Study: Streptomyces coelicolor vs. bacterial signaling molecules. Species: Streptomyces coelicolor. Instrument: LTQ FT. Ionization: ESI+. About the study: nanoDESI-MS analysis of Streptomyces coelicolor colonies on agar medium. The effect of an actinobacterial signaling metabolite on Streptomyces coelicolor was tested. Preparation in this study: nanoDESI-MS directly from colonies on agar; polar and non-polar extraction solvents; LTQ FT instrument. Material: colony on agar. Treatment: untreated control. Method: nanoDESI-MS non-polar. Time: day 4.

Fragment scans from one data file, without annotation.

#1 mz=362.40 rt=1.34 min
'144.92': 5
'180.92': 4
'184.09': 4
'185.01': 3
'207.85': 4
'209.99': 3
'221.04': 100
'222.01': 65
'223.05': 23
'224.17': 6
'230.04': 5
'234.13': 7
'235.00': 10
'236.05': 20
'237.01': 2
'249.22': 7
'250.19': 4
'263.04': 9
'264.13': 8
'265.99': 2
'277.14': 6
'278.09': 4
'292.21': 3
'295.34': 4
'334.27': 3
'335.21': 3
'345.24': 8
'346.18': 5

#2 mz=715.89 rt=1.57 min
'283.08': 4
'284.13': 2
'301.22': 1
'315.36': 3
'319.18': 100
'320.18': 12
'383.34': 2
'396.24': 2
'397.27': 96
'398.22': 18
'401.18': 60
'402.21': 12
'484.42': 3
'497.22': 1
'514.66': 1
'515.39': 59
'516.35': 11
'519.33': 3
'597.29': 86
'598.32': 19
'697.41': 2

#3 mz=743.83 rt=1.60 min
'283.16': 4
'284.16': 1
'303.43': 1
'319.23': 100
'320.20': 13
'343.24': 4
'383.23': 2
'401.20': 69
'402.26': 12
'425.23': 97
'426.26': 17
'484.33': 3
'519.44': 7
'520.47': 1
'525.46': 1
'542.41': 3
'543.38': 56
'544.43': 19
'625.33': 77
'626.32': 20
'725.61': 1
'726.68': 1

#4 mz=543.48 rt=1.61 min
'165.00': 9
'183.27': 4
'185.16': 1
'201.06': 27
'202.06': 5
'319.35': 4
'325.97': 2
'343.29': 60
'344.32': 5
'424.78': 23
'425.30': 100
'426.34': 18
'442.19': 1
'522.57': 2
'525.60': 2

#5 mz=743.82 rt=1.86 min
'283.18': 5
'319.21': 100
'320.26': 13
'343.41': 1
'344.47': 1
'383.24': 2
'401.23': 70
'402.19': 15
'403.22': 1
'407.37': 2
'424.15': 1
'425.22': 89
'426.30': 16
'484.33': 3
'502.41': 1
'519.37': 5
'520.52': 1
'542.40': 1
'543.44': 68
'544.47': 15
'625.35': 89
'626.32': 29
'724.51': 1
'725.73': 3

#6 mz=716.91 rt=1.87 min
'283.12': 2
'284.15': 2
'298.41': 2
'301.14': 2
'315.28': 2
'319.15': 100
'320.21': 19
'383.19': 2
'385.17': 1
'397.28': 83
'398.26': 17
'399.41': 2
'401.19': 54
'402.20': 11
'403.18': 3
'484.38': 1
'514.81': 2
'515.42': 71
'516.36': 18
'517.52': 3
'519.33': 4
'520.30': 1
'596.81': 6
'597.37': 93
'598.39': 22
'599.35': 4
'697.36': 1

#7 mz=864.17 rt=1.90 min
'605.36': 4
'717.21': 41
'718.18': 5
'721.41': 9
'722.50': 11
'723.32': 10
'732.91': 4
'744.55': 20
'745.58': 100
'749.09': 5
'803.36': 4
'844.60': 13
'846.43': 13

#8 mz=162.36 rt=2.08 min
'59.91': 100
'60.77': 4
'84.01': 8
'94.91': 1
'102.00': 20
'102.94': 96
'104.96': 4
'116.00': 2
'120.04': 3
'120.87': 3
'129.99': 15
'131.59': 3
'132.99': 17
'134.09': 2
'135.06': 20
'143.03': 9
'144.04': 35
'145.10': 11
'145.98': 7
'152.04': 4

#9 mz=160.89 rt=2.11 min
'59.96': 24
'71.00': 1
'71.82': 1
'73.00': 1
'74.01': 5
'83.96': 6
'98.00': 1
'99.97': 7
'100.93': 34
'105.06': 4
'113.14': 3
'113.87': 93
'114.91': 15
'115.99': 17
'116.82': 1
'118.01': 22
'130.31': 6
'131.89': 100
'133.01': 30
'142.04': 23
'142.95': 23
'144.02': 7
'151.56': 39
'152.68': 4

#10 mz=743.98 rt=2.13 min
'218.97': 1
'283.10': 3
'284.15': 3
'301.17': 2
'319.21': 100
'320.22': 10
'326.31': 1
'343.37': 3
'383.20': 2
'401.22': 52
'402.19': 10
'424.34': 2
'425.22': 90
'426.34': 17
'484.27': 2
'519.39': 5
'542.44': 2
'543.39': 63
'544.43': 14
'624.40': 3
'625.39': 73
'626.44': 20
'627.36': 1
'725.45': 2
'726.99': 2

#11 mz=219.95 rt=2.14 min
'86.25': 1
'89.96': 2
'102.02': 17
'116.81': 71
'117.91': 21
'118.96': 31
'119.89': 3
'122.82': 1
'132.96': 36
'134.87': 5
'145.11': 1
'146.06': 3
'148.88': 2
'150.83': 1
'160.94': 13
'162.05': 3
'172.71': 2
'176.03': 100
'176.77': 2
'190.83': 1
'191.97': 3
'192.50': 3
'196.97': 1
'201.00': 10
'202.05': 12
'203.01': 10
'205.91': 2

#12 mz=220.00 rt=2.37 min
'89.96': 2
'101.99': 9
'108.07': 1
'116.93': 71
'117.95': 22
'118.96': 41
'132.93': 37
'134.81': 5
'145.63': 2
'147.91': 1
'149.07': 2
'150.17': 1
'159.01': 1
'160.94': 18
'163.16': 2
'173.12': 2
'175.94': 100
'177.10': 4
'200.96': 17
'202.05': 10
'203.02': 3
'204.99': 2
'206.11': 1
